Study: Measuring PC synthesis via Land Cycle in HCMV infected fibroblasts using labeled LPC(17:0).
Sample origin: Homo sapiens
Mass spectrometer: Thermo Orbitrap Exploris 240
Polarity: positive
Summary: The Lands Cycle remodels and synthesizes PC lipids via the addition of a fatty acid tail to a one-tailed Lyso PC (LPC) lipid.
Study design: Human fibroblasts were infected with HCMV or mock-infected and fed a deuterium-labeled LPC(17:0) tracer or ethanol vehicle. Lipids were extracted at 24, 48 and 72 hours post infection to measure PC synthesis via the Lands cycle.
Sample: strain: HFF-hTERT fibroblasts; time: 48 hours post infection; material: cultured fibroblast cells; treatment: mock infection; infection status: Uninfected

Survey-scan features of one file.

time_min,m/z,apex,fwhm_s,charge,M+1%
12.47,1024.9254,1.7e5,8,1,57
12.47,1338.2054,1.3e5,4,1,91
12.47,908.8038,8.9e4,7,-,-
12.48,740.7273,5.7e5,5,1,58
12.48,656.6335,3.5e5,4,1,42
12.48,940.8317,3.1e5,11,1,65
12.48,677.5627,1.1e5,7,-,-
12.48,726.7117,1.0e5,4,-,-
12.48,429.1455,8.6e4,84,-,-
12.48,945.7869,8.0e4,12,1,60
12.48,681.4831,5.5e4,16,-,-
12.49,979.9411,6.1e5,7,1,69
12.49,998.9097,3.0e5,18,1,74
12.49,834.7901,1.5e5,9,1,55
12.49,979.8503,1.1e5,13,-,-
12.49,1053.8665,7.4e4,16,-,-
12.49,1794.4845,6.2e4,3,1,165
12.51,932.8624,4.6e5,7,1,67
12.51,968.7691,1.5e5,14,1,64
12.52,911.7448,2.7e5,7,1,67
12.52,770.6800,2.2e5,4,1,57
12.52,918.8833,1.0e5,7,1,78
12.52,775.6356,7.7e4,3,-,-
12.52,963.7586,5.1e4,4,-,-
12.54,1012.9254,4.8e5,16,-,-
12.54,857.8312,4.4e5,4,1,58
12.54,941.9256,2.8e5,3,1,74
12.54,933.7865,2.7e5,13,1,60
12.54,978.8473,1.8e5,19,-,-
12.54,854.7742,1.2e5,3,-,-
12.54,1052.8631,1.1e5,13,-,-
12.54,863.7895,7.6e4,7,-,-
12.54,839.7446,6.3e4,5,-,-
12.54,631.4818,6.3e4,26,-,-
12.54,699.6494,5.2e4,10,-,-
12.55,894.8468,6.4e5,5,-,-
12.55,687.6043,4.7e5,8,1,39
12.55,873.7294,3.2e5,5,1,66
12.55,908.8632,2.9e5,4,1,67
12.55,766.7429,2.5e5,8,1,78
12.55,682.6491,2.4e5,5,1,55
12.55,565.5188,1.1e5,5,-,-
12.55,973.7241,7.2e4,16,1,56
12.55,1062.9412,5.7e4,14,-,-
12.55,926.7466,5.7e4,3,-,-
12.55,512.2641,5.3e4,31,-,-
12.56,1063.9449,6.2e4,6,-,-
12.56,676.5562,5.5e4,14,-,-
12.58,877.7244,8.5e4,73,-,-
12.58,488.3369,5.5e4,16,-,-
12.59,1013.9288,3.6e5,12,-,-
12.59,790.7426,1.8e5,4,1,56
12.59,741.5939,1.4e5,6,1,58
12.59,762.7114,1.4e5,5,1,47
12.59,860.8052,8.4e4,12,1,70
12.59,462.2657,5.5e4,21,-,-
12.59,949.7608,5.4e4,12,1,73
12.59,944.8993,5.4e4,5,-,-
12.60,822.7900,1.7e5,7,1,43
12.60,1317.1149,1.1e5,18,1,109
12.60,1005.9569,6.8e4,7,1,50
12.60,529.4140,5.7e4,36,-,-
12.60,828.7487,5.5e4,4,-,-
12.62,921.7866,2.6e5,10,1,63
12.62,953.9255,1.5e5,4,1,54
12.62,906.8829,1.3e5,7,1,52
12.62,925.8919,8.9e4,8,-,-
12.62,904.7766,5.9e4,3,-,-
12.62,937.7603,5.4e4,7,-,-
12.62,1050.9410,5.0e4,4,-,-
12.63,899.7450,4.9e5,5,1,67
12.63,888.8023,2.8e5,6,1,53
12.63,966.8472,1.4e5,11,1,76
12.63,968.7486,6.6e4,5,-,-
12.63,811.7570,5.5e4,30,-,-
12.65,951.7587,1.1e5,5,1,56
12.65,827.7454,8.8e4,7,-,-
12.65,605.5502,7.0e4,10,-,-
12.65,504.3127,5.7e4,7,-,-
12.65,447.1561,5.2e4,33,-,-
12.66,708.6647,5.8e4,5,-,-
12.67,713.6201,6.1e4,5,-,-
12.69,954.8471,4.1e5,12,1,77
12.69,1038.9413,2.4e5,7,1,76
12.69,959.8027,1.3e5,8,1,56
12.69,1320.1332,7.7e4,21,-,-
12.69,543.4296,5.4e4,16,-,-
12.70,746.6804,2.3e5,7,1,56
12.70,976.9160,1.9e5,6,-,-
12.70,932.8986,1.6e5,8,1,74
12.70,830.7739,1.3e5,7,1,83
12.70,751.6356,1.1e5,6,1,51
12.70,1870.5017,9.7e4,3,1,120
12.70,944.2672,6.3e4,4,2,138
12.70,878.7278,5.8e4,42,-,-
12.70,212.2009,5.3e4,13,-,-
12.71,946.8786,5.2e5,7,1,83
12.71,670.6492,4.2e5,4,1,45
12.71,925.7606,3.4e5,6,1,64
12.71,993.9567,2.1e5,6,1,77
12.71,1329.2240,1.7e5,3,-,-
12.71,691.5783,1.5e5,4,-,-
12.71,740.7273,1.1e5,5,-,-
12.71,853.7605,9.9e4,8,1,64
12.71,712.6958,8.2e4,4,-,-
12.71,915.8208,7.1e4,7,-,-
12.71,918.8832,6.2e4,13,1,84
12.73,909.8636,4.2e5,8,1,57
12.73,894.8834,8.2e4,4,1,71
12.73,977.7744,6.7e4,7,-,-
12.73,371.3582,6.0e4,7,-,-
12.73,822.7536,5.0e4,15,-,-
12.74,871.8471,4.0e5,4,1,55
12.74,955.9409,2.2e5,6,1,86
12.74,848.8051,2.1e5,8,1,67
12.74,922.8790,1.5e5,7,1,93
12.74,810.7897,1.1e5,4,1,62
12.74,902.7275,5.9e4,112,-,-
12.74,626.2329,5.4e4,27,-,-
12.74,402.2083,5.2e4,58,-,-
12.76,936.8942,6.0e5,6,1,69
12.76,908.8624,3.9e5,6,-,-
12.76,887.7449,2.8e5,5,1,44
12.76,579.5343,1.2e5,5,-,-
12.76,939.7582,6.3e4,4,-,-
12.76,601.4861,5.9e4,48,-,-
12.76,420.2461,5.3e4,18,-,-
12.77,370.3548,3.8e5,8,-,-
12.77,835.2378,5.4e4,7,-,-
12.78,717.5940,2.6e5,5,1,29
12.78,766.7425,1.9e5,5,1,63
12.78,1026.9413,1.6e5,7,1,75
12.78,738.7117,1.3e5,6,1,61
12.78,425.1742,1.1e5,402,-,-
12.78,563.5396,5.0e4,8,-,-
12.80,942.8471,3.9e5,8,1,78
12.80,935.8020,3.3e5,8,1,63
12.80,947.8026,1.1e5,7,1,59
12.80,1064.9569,7.2e4,8,-,-
12.80,819.7783,5.9e4,5,-,-
12.81,836.8053,3.7e5,7,1,60
12.81,920.8989,3.5e5,7,1,60
12.81,906.8832,7.7e4,8,-,-
12.81,951.7765,7.4e4,7,1,95
12.81,818.7740,6.8e4,4,-,-
12.81,734.6803,6.6e4,4,-,-
12.81,874.8206,6.3e4,10,1,62
12.82,897.8626,2.9e5,5,1,63
12.82,981.9568,1.9e5,6,1,64
12.82,841.7606,1.9e5,7,1,65
12.82,910.8203,7.3e4,4,-,-
12.82,958.9141,5.5e4,7,-,-
12.84,897.7870,6.1e5,5,-,-
12.84,772.6957,1.8e5,4,1,71
12.84,856.7894,1.3e5,4,1,67
12.84,913.7600,1.3e5,5,1,64
12.84,777.6514,8.8e4,4,1,64
12.84,1430.2434,7.0e4,21,-,-
12.86,1346.1499,1.6e5,21,-,-
12.88,946.9147,2.5e5,8,1,63
12.88,968.8629,1.4e5,11,1,62
12.89,862.8210,2.5e5,9,1,63
12.89,980.7769,6.8e4,3,2,150
12.89,1007.9727,6.6e4,5,1,79
12.91,1002.9411,5.4e5,7,1,69
12.91,722.6804,3.9e5,5,1,51
12.91,727.6358,2.9e5,6,1,53
12.91,806.7740,2.6e5,6,1,66
12.91,923.8022,2.0e5,7,1,67
12.91,867.7764,1.2e5,9,1,72
12.91,743.6099,5.6e4,3,-,-
12.91,792.7587,5.5e4,5,-,-
12.92,1052.9568,4.9e4,11,-,-
12.93,824.8057,2.5e5,5,1,70
12.95,908.8988,2.7e5,5,1,64
12.95,829.7608,1.4e5,4,1,53
12.95,885.8625,1.0e5,5,1,49
12.95,912.8365,8.2e4,5,1,57
12.95,551.5396,7.4e4,4,-,-
12.95,917.7919,4.9e4,4,-,-
12.96,885.7868,5.9e5,5,1,68
12.96,956.8629,5.5e5,11,1,73
12.96,950.9103,4.6e5,5,1,65
12.96,922.8785,2.7e5,5,1,76
12.96,1040.9569,2.5e5,9,1,73
12.96,1345.1470,1.7e5,25,-,-
12.96,901.7610,1.5e5,5,1,70
12.96,961.8182,1.1e5,9,1,78
12.96,969.9570,7.3e4,3,-,-
12.96,689.6202,6.6e4,9,-,-
12.97,1431.2514,7.1e4,22,-,-
12.99,949.8183,5.3e4,12,1,88
13.00,944.8631,3.0e5,10,1,76
13.00,504.3126,4.9e4,30,-,-
13.02,850.8209,5.1e5,7,1,62
13.02,934.9144,4.9e5,6,1,60
13.02,1028.9569,1.6e5,13,1,72
13.02,715.6358,1.0e5,5,1,55
13.02,920.8989,9.9e4,6,1,72
13.02,710.6806,8.3e4,3,-,-
13.02,911.8782,7.0e4,4,-,-
13.02,794.7738,6.5e4,3,-,-
13.02,1429.2399,6.3e4,26,-,-
13.02,299.0616,5.5e4,70,-,-
13.03,911.8023,4.6e5,6,1,63
13.03,855.7763,2.7e5,6,1,65
13.03,948.8946,1.8e5,8,1,87
13.03,912.8816,6.8e4,3,-,-
13.03,892.8682,6.3e4,7,1,60
13.03,577.5555,5.5e4,4,-,-
13.04,832.7897,5.6e5,5,1,76
13.04,753.6512,4.3e5,5,1,65
13.04,976.9257,2.8e5,6,1,76
13.04,1347.1591,1.7e5,16,1,67
13.04,790.7427,9.8e4,4,-,-
13.04,818.7740,8.9e4,5,-,-
13.04,1066.9732,8.0e4,10,1,68
13.04,927.7763,7.9e4,7,1,77
13.04,819.7773,7.5e4,4,-,-
13.04,1432.2587,5.3e4,12,-,-
13.06,769.6251,1.3e5,4,-,-
13.06,640.5509,4.9e4,10,-,-
13.08,960.9295,1.5e5,7,1,58
13.08,1017.7861,6.9e4,3,2,166
13.10,876.8365,1.7e5,7,1,49
13.11,937.8180,2.1e5,7,1,69
13.11,881.7920,6.6e4,7,1,73
13.11,953.7923,5.9e4,5,-,-
13.13,1016.9568,5.1e5,7,1,81
13.13,971.8823,1.1e5,14,-,-
13.14,843.7763,2.4e5,5,1,69
13.14,880.8679,7.4e4,4,-,-
13.14,968.8416,6.1e4,3,-,-
13.14,821.7947,4.9e4,4,-,-
13.15,922.9146,5.3e5,5,1,72
13.15,838.8210,4.6e5,5,1,54
13.15,894.8471,4.0e5,6,1,70
13.15,978.9411,3.5e5,5,1,73
13.15,908.8991,1.1e5,5,1,66
13.15,565.5554,7.5e4,5,-,-
13.15,1055.9758,7.3e4,6,-,-
13.15,1054.9727,6.5e4,7,-,-
13.15,551.5398,5.2e4,3,-,-
13.17,774.7115,1.8e5,6,1,70
13.17,970.8787,1.6e5,13,-,-
13.17,779.6669,1.0e5,5,1,74
13.17,899.8031,8.4e4,3,-,-
13.18,858.8049,1.7e5,5,1,54
13.19,1042.9726,2.6e5,8,1,74
13.19,703.6357,1.0e5,5,-,-
13.19,1078.9520,9.2e4,5,-,-
13.21,958.8788,5.1e5,11,1,67
13.21,994.8574,1.9e5,5,1,71
13.21,963.8341,1.2e5,8,1,61
13.21,1079.9555,1.0e5,5,-,-
13.22,864.8366,3.3e5,6,1,57
13.22,948.9306,3.1e5,7,1,66
13.22,920.8628,2.7e5,7,1,64
13.22,869.7919,1.7e5,6,1,72
13.22,925.8183,7.0e4,6,-,-
13.22,894.8275,6.7e4,3,1,62
13.24,369.3515,3.8e5,6,1,29
13.24,1004.9569,1.6e5,7,1,92
13.24,1044.9791,7.4e4,9,-,-
13.24,934.9142,6.7e4,6,-,-
13.24,766.7429,6.0e4,4,-,-
13.25,808.7898,5.0e5,5,1,58
13.25,724.6962,4.3e5,5,1,57
13.25,794.7739,1.1e5,3,-,-
13.25,1054.7961,1.0e5,4,2,97
13.25,745.6255,9.2e4,4,1,51
13.25,1378.1330,6.3e4,21,1,114
13.25,613.1813,5.3e4,11,-,-
13.26,762.7118,5.1e4,3,-,-
13.28,1373.1782,1.9e5,17,1,80
13.28,1457.2714,8.7e4,16,-,-
13.29,1030.9724,1.6e5,7,1,74
13.29,1376.1958,1.2e5,17,-,-
13.29,974.9461,7.4e4,8,1,88
13.29,951.8342,5.9e4,6,1,94
13.30,946.8787,2.8e5,8,1,61
13.30,920.8416,9.8e4,6,1,81
13.30,902.8522,6.1e4,4,-,-
13.30,489.4153,5.2e4,113,-,-
13.32,890.8520,9.8e4,7,1,61
13.32,970.8576,9.5e4,6,1,80
13.32,1054.9511,5.7e4,4,1,79
13.33,1375.1903,1.4e5,19,-,-
13.33,1068.9885,1.3e5,8,1,69
13.34,936.9302,3.4e5,4,1,67
13.34,750.7115,2.9e5,6,1,57
13.34,852.8366,2.8e5,4,1,59
13.34,755.6668,2.4e5,6,1,48
13.34,834.8053,2.3e5,6,1,75
13.34,857.7919,1.7e5,5,1,45
13.34,950.9103,1.1e5,7,1,90
13.34,922.9147,9.2e4,4,1,57
13.34,1377.2001,6.9e4,20,-,-
13.34,792.7581,5.2e4,4,-,-
13.36,913.8179,2.8e5,5,1,70
13.36,978.9416,1.7e5,4,1,75
13.36,973.8976,1.3e5,10,-,-
13.36,929.7921,7.2e4,4,-,-
13.36,1458.2751,6.5e4,23,1,103
13.36,277.1797,5.8e4,59,-,-
13.37,996.8733,1.1e5,5,1,51
13.37,1056.9882,9.2e4,8,1,69
13.37,611.4135,5.1e4,11,-,-
13.40,972.8944,1.6e5,11,-,-
13.40,1091.8058,5.7e4,5,2,161
13.41,878.8522,1.3e5,6,1,64
13.41,946.8587,7.1e4,6,1,62
13.43,1018.9725,2.2e5,6,1,66
13.43,962.9459,1.3e5,7,1,52
13.43,939.8339,8.2e4,6,-,-
13.43,884.8110,6.3e4,5,-,-
13.43,1010.9096,6.2e4,12,1,91
13.43,883.8072,6.1e4,6,-,-
13.43,976.9252,4.9e4,7,-,-
13.44,934.8784,3.7e5,8,1,69
13.48,776.7271,5.5e5,5,1,56
13.48,860.8206,4.3e5,5,1,71
13.48,781.6824,3.6e5,5,1,61
13.48,1044.9881,2.9e5,8,1,82
13.48,797.6564,7.7e4,4,1,61
13.48,818.7740,6.7e4,3,-,-
13.48,998.9101,6.5e4,9,1,58
13.48,846.8051,6.2e4,4,-,-
13.50,960.8944,6.3e5,8,1,63
13.50,965.8500,1.1e5,7,1,90
13.50,1002.9413,6.5e4,7,-,-
13.52,905.8714,5.0e4,4,-,-
13.55,1071.0044,2.0e5,7,1,72
13.55,950.9463,1.2e5,5,1,74
13.55,866.8520,9.3e4,5,1,81
13.55,922.8784,9.3e4,7,1,52
13.55,871.8077,6.3e4,4,-,-
13.55,1485.3023,5.3e4,22,-,-
13.56,991.8652,6.9e4,8,1,66
13.56,896.8412,6.2e4,3,-,-
13.58,1128.8148,6.3e4,4,2,145
13.59,1401.2093,1.8e5,20,1,81
13.59,972.8730,9.3e4,5,1,70
13.59,1486.3059,5.2e4,22,-,-
13.61,948.8944,1.5e5,7,1,75
13.61,892.8677,7.5e4,7,1,78
13.62,209.1172,5.6e5,118,-,-
13.62,1032.9877,7.7e4,6,1,82
13.62,976.9615,7.0e4,7,1,86
13.62,1012.9249,5.4e4,16,-,-
13.63,922.8571,3.7e5,5,1,65
13.63,1006.9514,1.8e5,5,1,66
13.63,927.8120,9.9e4,4,1,64
13.65,731.6671,6.2e4,4,-,-
13.66,1059.0039,1.1e5,7,1,90
13.67,974.9101,1.8e5,7,1,78
13.67,546.3595,7.0e4,156,-,-
13.67,1487.3141,6.6e4,16,1,74
13.67,1013.9285,6.0e4,12,-,-
13.69,369.3515,6.3e5,5,1,30
13.69,948.8732,3.6e5,5,1,60
13.69,773.6564,1.9e5,5,1,55
13.69,822.8053,1.8e5,5,1,61
13.69,794.7738,1.5e5,5,1,70
13.69,953.8287,8.3e4,6,1,58
13.69,779.7369,7.2e4,3,1,63
13.69,918.8830,7.0e4,7,1,67
13.70,1032.9671,1.6e5,6,1,81
13.70,1403.2214,1.1e5,20,1,106
13.71,504.3126,5.5e4,35,-,-
13.71,878.7276,4.9e4,155,-,-
13.73,1165.8241,7.1e4,4,2,129
13.73,880.8681,5.9e4,3,-,-
13.74,1000.9255,9.9e4,7,1,51
13.74,936.8943,9.9e4,7,1,58
13.74,1085.0197,6.8e4,8,-,-
13.74,1020.9882,5.1e4,7,-,-
13.77,778.7427,2.9e5,5,1,52
13.77,862.8362,2.6e5,6,1,60
13.77,783.6981,2.0e5,6,1,54
13.77,848.8203,5.5e4,4,-,-
13.78,974.8895,5.4e4,10,-,-
13.80,962.9107,2.3e5,9,1,69
13.81,1047.0040,1.4e5,7,1,80
13.81,1021.9706,6.3e4,4,-,-
13.82,936.8725,1.1e5,4,1,65
13.82,1430.2437,9.5e4,25,-,-
13.82,906.8831,5.5e4,6,-,-
13.84,1020.9668,5.3e4,4,-,-
13.87,988.9259,3.4e5,7,1,60
13.87,1429.2404,1.1e5,19,-,-
13.87,1202.8339,5.6e4,3,2,191
13.88,1073.0200,2.0e5,7,1,83
13.88,993.8807,7.5e4,7,1,76
13.89,771.6983,7.2e4,7,1,74
13.89,766.7427,6.5e4,5,-,-
13.89,1100.0392,5.6e4,7,-,-
13.89,1514.3372,5.0e4,20,-,-
13.91,1014.9411,1.2e5,7,1,75
13.91,850.8364,8.5e4,5,1,79
